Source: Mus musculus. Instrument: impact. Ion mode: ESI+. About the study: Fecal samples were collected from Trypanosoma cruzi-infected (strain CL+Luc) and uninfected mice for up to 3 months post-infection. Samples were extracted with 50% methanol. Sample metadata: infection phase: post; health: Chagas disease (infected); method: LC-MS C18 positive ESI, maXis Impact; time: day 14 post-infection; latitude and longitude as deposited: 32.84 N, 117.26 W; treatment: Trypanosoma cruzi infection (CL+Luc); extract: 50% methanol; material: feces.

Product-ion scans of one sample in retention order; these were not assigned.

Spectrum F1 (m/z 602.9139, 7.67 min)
m/z 601.357=37; 576.883=32; 576.388=65; 569.873=22; 549.325=35; 491.288=34; 433.238=48; 375.205=27; 313.200=28; 233.176=22; 186.131=23; 175.135=45; 165.094=100; 157.126=31; 117.095=96; 115.079=24; 103.044=43; 87.048=37

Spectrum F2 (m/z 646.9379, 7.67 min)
m/z 644.451=29; 643.434=66; 621.421=26; 620.919=26; 613.411=43; 579.345=23; 471.383=100; 463.265=28; 405.210=27; 347.175=25; 313.204=25; 175.138=39; 165.095=23; 157.108=22; 131.075=24; 117.095=68; 103.044=21; 99.084=25

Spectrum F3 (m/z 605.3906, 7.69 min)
m/z 605.389=100; 603.395=2; 602.371=1; 576.390=2; 549.323=2; 547.694=1; 491.279=2; 433.242=1; 389.259=1; 375.200=2; 175.138=1; 166.099=1; 165.095=6; 157.124=1; 131.075=1; 117.095=4; 103.042=1; 99.085=1

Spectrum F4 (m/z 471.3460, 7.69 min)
m/z 471.347=100; 469.330=5; 321.279=11; 151.081=6

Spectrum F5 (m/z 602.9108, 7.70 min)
m/z 600.408=29; 599.883=23; 599.405=40; 576.893=55; 576.384=100; 569.889=28; 491.284=28; 433.248=23; 375.203=46; 313.204=31; 291.216=26; 233.177=31; 175.137=85; 165.095=50; 157.131=27; 131.076=28; 117.096=75; 103.045=35

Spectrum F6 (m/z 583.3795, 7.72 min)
m/z 583.378=100; 554.875=5; 554.375=4; 547.377=3; 505.298=3; 447.255=2; 389.215=2; 313.203=2; 175.140=5; 131.077=2; 117.096=3; 117.056=2; 115.080=2; 103.081=2; 87.048=2

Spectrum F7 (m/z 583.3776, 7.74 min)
m/z 583.379=100; 563.330=2; 555.878=2; 555.382=3; 554.879=4; 554.375=6; 547.357=2; 545.362=2; 447.270=2; 389.218=3; 331.175=2; 313.193=2; 233.178=2; 175.136=2; 117.096=3

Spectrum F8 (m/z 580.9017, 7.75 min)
m/z 577.380=53; 563.353=62; 554.879=52; 554.379=78; 547.867=38; 545.360=38; 447.298=41; 447.254=45; 429.282=40; 389.217=57; 157.128=32; 157.105=45; 117.096=100

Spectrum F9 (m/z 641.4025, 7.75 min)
m/z 641.401=100; 639.413=8; 638.900=6; 638.394=18; 606.899=5; 606.392=5; 605.891=12; 605.393=16; 465.370=6; 175.136=8; 165.092=6; 131.075=22; 117.095=6; 115.079=5; 99.086=5

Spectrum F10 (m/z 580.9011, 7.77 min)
m/z 577.379=49; 563.344=41; 554.865=72; 554.379=87; 505.311=40; 389.218=68; 313.207=38; 175.138=100; 117.097=95; 87.050=42

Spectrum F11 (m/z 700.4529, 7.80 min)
m/z 700.452=100; 681.408=2; 671.440=2; 623.368=2; 565.328=2; 507.283=2; 449.241=1; 333.159=2; 313.197=1; 233.180=2; 186.130=2; 175.135=3; 157.107=2; 131.077=2; 117.097=5; 103.043=2; 99.084=1; 81.037=2

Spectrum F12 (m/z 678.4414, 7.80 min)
m/z 678.439=100; 676.416=2; 675.437=2; 649.939=1; 649.421=2; 642.934=2; 642.422=2; 563.389=1; 331.212=1; 313.198=2; 233.178=2; 175.136=6; 131.076=4; 118.097=1; 117.096=5; 115.080=2; 103.044=2; 87.050=1

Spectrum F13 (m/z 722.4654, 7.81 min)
m/z 722.465=100; 693.454=2; 667.390=3; 609.362=2; 545.369=2; 493.263=2; 435.227=3; 389.254=3; 377.180=2; 331.210=2; 233.179=3; 175.137=4; 157.130=2; 157.108=3; 151.071=3; 117.096=8; 115.081=2; 99.085=2

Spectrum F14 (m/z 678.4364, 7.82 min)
m/z 678.438=100; 649.941=1; 649.441=1; 642.926=1; 642.419=1; 637.377=2; 579.337=2; 521.291=2; 463.255=2; 389.251=2; 313.203=3; 233.178=2; 186.128=1; 175.137=4; 157.108=2; 131.074=2; 117.096=4; 108.092=2

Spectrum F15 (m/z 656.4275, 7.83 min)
m/z 656.425=100; 651.397=1; 627.926=2; 627.422=2; 620.909=1; 593.349=1; 535.318=2; 477.274=1; 419.225=2; 389.250=1; 233.176=1; 186.129=2; 175.138=3; 131.073=1; 117.095=4; 115.083=1; 108.092=1; 87.050=2

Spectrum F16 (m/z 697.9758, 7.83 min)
m/z 695.470=25; 694.969=84; 694.467=100; 693.968=32; 681.400=55; 671.954=25; 671.454=32; 664.441=35; 623.362=35; 391.199=31; 333.154=26; 331.215=25; 313.204=25; 175.135=46; 157.127=26; 157.107=61; 117.095=66; 103.044=42

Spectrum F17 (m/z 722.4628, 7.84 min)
m/z 722.464=100; 697.917=2; 693.975=2; 686.421=3; 667.392=3; 645.473=2; 447.295=2; 435.222=3; 313.208=2; 291.219=3; 233.181=2; 175.137=4; 151.073=2; 133.092=2; 131.075=2; 117.095=7; 87.050=2; 81.038=3

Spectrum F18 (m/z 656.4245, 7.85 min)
m/z 656.424=100; 651.394=2; 627.419=2; 620.919=1; 593.353=2; 535.308=1; 477.260=1; 419.224=1; 371.240=1; 361.185=2; 331.215=1; 313.198=1; 233.176=2; 186.129=1; 175.136=3; 157.128=1; 117.096=5; 99.083=1

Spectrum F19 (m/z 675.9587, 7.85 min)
m/z 672.961=40; 672.453=84; 649.943=48; 637.377=46; 521.292=55; 405.213=42; 389.256=36; 347.175=37; 331.207=36; 233.179=66; 186.129=63; 175.138=74; 165.087=39; 157.128=49; 157.107=47; 117.096=100; 108.089=37; 103.045=43

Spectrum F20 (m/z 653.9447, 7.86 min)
m/z 652.398=26; 651.397=39; 650.423=32; 627.917=38; 627.417=30; 621.408=24; 535.315=26; 477.268=25; 419.229=30; 361.184=34; 313.202=27; 233.178=36; 186.128=32; 175.137=94; 157.129=27; 157.107=37; 117.096=100; 103.043=29

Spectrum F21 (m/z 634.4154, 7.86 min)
m/z 634.411=100; 631.451=2; 631.391=2; 607.377=2; 605.409=3; 598.396=2; 433.241=2; 389.248=1; 375.202=2; 337.234=1; 186.126=2; 175.137=3; 157.126=1; 117.094=4; 115.079=1; 108.089=1; 103.044=2; 87.049=2

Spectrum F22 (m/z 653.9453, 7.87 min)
m/z 651.391=51; 650.425=23; 628.432=22; 627.919=32; 627.420=36; 535.309=24; 419.225=33; 389.251=28; 371.238=20; 361.186=30; 313.200=31; 233.178=29; 205.112=21; 186.128=28; 175.138=40; 157.107=20; 117.095=100; 103.044=25

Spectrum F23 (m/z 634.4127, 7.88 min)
m/z 634.411=100; 631.421=2; 607.375=1; 605.911=1; 605.413=1; 549.328=2; 447.297=1; 433.242=2; 389.248=1; 375.198=1; 317.158=2; 313.206=1; 233.173=1; 175.140=3; 157.126=2; 117.095=5; 103.043=2; 87.050=2

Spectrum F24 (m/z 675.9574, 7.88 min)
m/z 672.953=35; 672.447=100; 649.951=26; 649.426=43; 637.377=31; 579.332=39; 347.166=46; 313.202=23; 233.180=34; 186.129=28; 175.135=30; 157.126=24; 157.107=29; 131.075=24; 117.095=65; 103.043=32; 99.086=30; 87.050=37

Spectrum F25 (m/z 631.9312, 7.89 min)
m/z 630.373=27; 629.438=23; 628.913=34; 628.432=25; 607.371=45; 606.416=24; 605.900=22; 605.405=59; 549.323=25; 491.285=23; 434.243=21; 433.246=48; 375.202=27; 313.197=22; 233.178=32; 175.136=53; 117.095=100; 103.043=29

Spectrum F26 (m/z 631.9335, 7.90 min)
m/z 630.382=31; 628.412=61; 606.419=31; 605.910=63; 605.406=100; 491.285=57; 447.304=30; 433.241=63; 375.202=93; 357.190=33; 331.211=29; 233.180=39; 175.138=76; 157.127=82; 117.096=60; 103.044=98; 99.087=63; 87.049=46

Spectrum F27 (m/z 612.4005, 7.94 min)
m/z 612.397=100; 610.704=2; 610.368=2; 592.378=3; 583.893=4; 583.395=3; 576.385=3; 552.048=2; 505.307=2; 448.295=2; 447.293=2; 389.217=3; 331.182=3; 233.178=3; 131.074=2; 117.096=6; 117.060=2; 99.086=3

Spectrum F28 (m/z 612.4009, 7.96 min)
m/z 612.398=100; 584.406=2; 583.903=4; 583.395=5; 576.386=2; 563.356=2; 447.257=3; 389.217=2; 291.220=2; 279.243=2; 175.138=3; 157.125=2; 117.097=5; 117.059=2

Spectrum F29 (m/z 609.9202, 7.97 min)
m/z 608.386=36; 607.406=31; 607.054=46; 606.436=43; 584.396=42; 583.878=36; 583.399=99; 447.261=42; 389.218=47; 331.213=37; 331.177=35; 313.204=30; 233.178=32; 186.129=40; 175.136=69; 117.096=100; 117.057=30; 87.050=28

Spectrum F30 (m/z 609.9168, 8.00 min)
m/z 607.380=24; 606.912=31; 606.410=58; 606.371=27; 583.893=47; 583.397=100; 564.335=26; 552.370=22; 505.292=30; 389.215=46; 325.213=31; 313.206=23; 175.136=55; 175.102=25; 117.095=73; 117.062=24; 115.080=30
